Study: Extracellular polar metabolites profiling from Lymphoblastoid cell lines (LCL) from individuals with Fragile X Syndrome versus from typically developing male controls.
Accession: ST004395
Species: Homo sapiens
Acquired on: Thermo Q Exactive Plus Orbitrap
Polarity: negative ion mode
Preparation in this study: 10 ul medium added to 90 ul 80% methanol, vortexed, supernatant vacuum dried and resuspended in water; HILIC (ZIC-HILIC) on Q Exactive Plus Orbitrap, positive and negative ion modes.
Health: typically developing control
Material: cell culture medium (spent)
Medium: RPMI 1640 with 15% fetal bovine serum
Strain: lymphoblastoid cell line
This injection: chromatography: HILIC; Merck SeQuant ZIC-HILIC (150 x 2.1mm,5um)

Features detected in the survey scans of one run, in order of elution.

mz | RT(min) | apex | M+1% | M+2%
155.045 | 3.19 | 5.6e4 | - | -
163.069 | 3.19 | 4.8e4 | - | -
255.114 | 3.20 | 4.9e4 | - | -
121.028 | 3.22 | 4.5e5 | - | -
352.041 | 3.22 | 3.2e5 | - | -
135.011 | 3.22 | 1.4e5 | - | -
104.024 | 3.22 | 1.3e5 | - | -
161.913 | 3.22 | 9.6e4 | - | -
123.030 | 3.22 | 8.8e4 | - | -
149.082 | 3.22 | 8.7e4 | - | -
109.003 | 3.22 | 7.8e4 | - | -
156.066 | 3.22 | 6.3e4 | - | -
121.003 | 3.22 | 5.7e4 | - | -
148.070 | 3.22 | 5.6e4 | - | -
180.041 | 3.22 | 5.5e4 | - | -
146.024 | 3.22 | 5.3e4 | - | -
376.034 | 3.22 | 6.2e4 | - | -
729.088 | 3.24 | 2.3e5 | 36 | -
398.034 | 3.24 | 1.3e5 | 20 | -
415.023 | 3.24 | 8.2e4 | 19 | -
144.045 | 3.24 | 7.9e4 | - | -
452.974 | 3.25 | 5.1e4 | 36 | -
375.031 | 3.27 | 2.7e5 | - | -
117.054 | 3.27 | 2.6e5 | - | -
438.026 | 3.27 | 1.3e5 | - | -
136.998 | 3.27 | 5.1e4 | - | -
185.117 | 3.27 | 5.0e4 | - | -
242.012 | 3.27 | 8.9e4 | - | -
160.062 | 3.29 | 2.3e5 | - | -
135.066 | 3.29 | 2.3e5 | - | -
117.045 | 3.29 | 1.1e5 | - | -
187.097 | 3.29 | 9.0e4 | - | -
180.077 | 3.29 | 8.9e4 | - | -
119.043 | 3.29 | 8.8e4 | - | -
147.055 | 3.29 | 8.3e4 | - | -
207.088 | 3.29 | 7.9e4 | - | -
84.019 | 3.29 | 7.7e4 | - | -
126.018 | 3.29 | 7.3e4 | - | -
141.029 | 3.29 | 6.8e4 | - | -
116.034 | 3.29 | 6.8e4 | - | -
